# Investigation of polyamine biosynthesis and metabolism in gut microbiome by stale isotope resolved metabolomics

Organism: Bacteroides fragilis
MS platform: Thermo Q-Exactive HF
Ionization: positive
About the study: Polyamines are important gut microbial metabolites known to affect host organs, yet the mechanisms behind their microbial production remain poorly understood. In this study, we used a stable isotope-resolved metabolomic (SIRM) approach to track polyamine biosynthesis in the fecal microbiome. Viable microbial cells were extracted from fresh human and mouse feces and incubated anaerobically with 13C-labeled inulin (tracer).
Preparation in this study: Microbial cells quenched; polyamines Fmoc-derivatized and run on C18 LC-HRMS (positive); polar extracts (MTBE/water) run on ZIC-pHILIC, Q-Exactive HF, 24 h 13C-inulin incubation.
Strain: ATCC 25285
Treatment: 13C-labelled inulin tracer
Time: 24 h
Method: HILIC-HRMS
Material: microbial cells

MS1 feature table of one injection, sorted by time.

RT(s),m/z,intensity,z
240,527.2828,7.9e5,-
240,365.1922,7.4e5,-
240,331.1976,7.1e5,-
240,206.1752,6.8e5,-
240,340.1979,6.7e5,-
240,563.2618,6.7e5,1
240,508.2536,6.6e5,-
240,376.1867,6.3e5,-
240,320.1613,6.2e5,-
240,395.2029,6.2e5,-
240,522.2556,6.1e5,-
240,402.2347,6.0e5,-
240,336.1556,5.9e5,-
240,408.2128,5.9e5,-
240,280.1293,5.9e5,-
240,107.0496,5.8e5,-
240,312.1918,5.7e5,-
240,204.1231,5.4e5,-
240,113.0713,5.2e5,-
240,236.1160,5.2e5,-
240,201.1236,5.2e5,-
240,674.3504,5.1e5,1
240,277.1184,5.0e5,-
240,269.1069,4.8e5,-
240,380.1932,4.7e5,-
240,495.2445,4.6e5,-
240,294.1454,4.5e5,-
240,407.1924,4.4e5,-
240,332.6583,4.4e5,-
240,143.1180,4.2e5,-
240,552.2666,4.1e5,-
240,258.1450,4.0e5,-
240,511.2880,3.9e5,-
240,457.2410,3.9e5,-
240,150.1126,3.9e5,-
240,525.2676,3.9e5,-
240,234.1338,3.7e5,-
240,224.1395,3.7e5,-
240,308.1716,3.6e5,-
240,225.1235,3.6e5,-
240,379.1972,3.5e5,-
240,199.0538,3.5e5,-
240,207.0800,3.3e5,-
240,460.2765,3.3e5,-
240,166.7075,3.2e5,-
240,545.2934,3.2e5,-
240,245.0932,3.1e5,-
240,456.2450,3.1e5,-
240,387.1877,3.1e5,-
240,453.2457,2.9e5,-
240,197.1287,2.9e5,-
240,183.1129,2.8e5,-
240,397.2075,2.8e5,-
240,488.2514,2.7e5,-
240,683.3719,2.7e5,-
240,417.2146,2.7e5,-
240,258.1239,2.6e5,-
240,388.2190,2.6e5,-
240,216.1365,2.6e5,-
240,454.2660,2.4e5,-
240,274.1189,2.4e5,-
240,288.1344,2.3e5,-
240,361.1961,2.3e5,-
240,486.2561,2.1e5,-
241,317.1820,1.9e6,1
241,359.1925,1.6e6,-
241,383.2039,1.5e6,1
241,430.2295,1.5e6,-
241,394.1976,1.4e6,-
241,255.1453,1.1e6,-
241,475.2222,1.1e6,1
241,501.2673,9.9e5,1
241,377.1812,9.4e5,-
241,428.2502,9.3e5,-
241,330.1662,8.4e5,-
241,554.2943,8.1e5,-
241,306.1663,7.2e5,-
241,245.1497,6.9e5,-
241,150.0776,6.8e5,-
241,556.3098,6.7e5,-
241,149.0599,6.6e5,-
241,357.1769,6.4e5,-
241,168.0904,6.0e5,-
241,524.2468,6.0e5,-
241,316.1292,6.0e5,-
241,174.1127,5.4e5,-
241,356.1928,5.4e5,-
241,160.0969,4.9e5,-
241,231.1129,4.9e5,-
241,300.1556,4.8e5,-
241,157.0974,4.7e5,-
241,139.0503,4.7e5,-
241,197.0922,4.4e5,-
241,165.9389,4.3e5,-
241,404.1928,4.1e5,-
241,350.1714,4.1e5,-
241,126.0552,4.0e5,-
241,427.1978,4.0e5,-
241,186.0763,3.9e5,-
241,226.0823,3.8e5,-
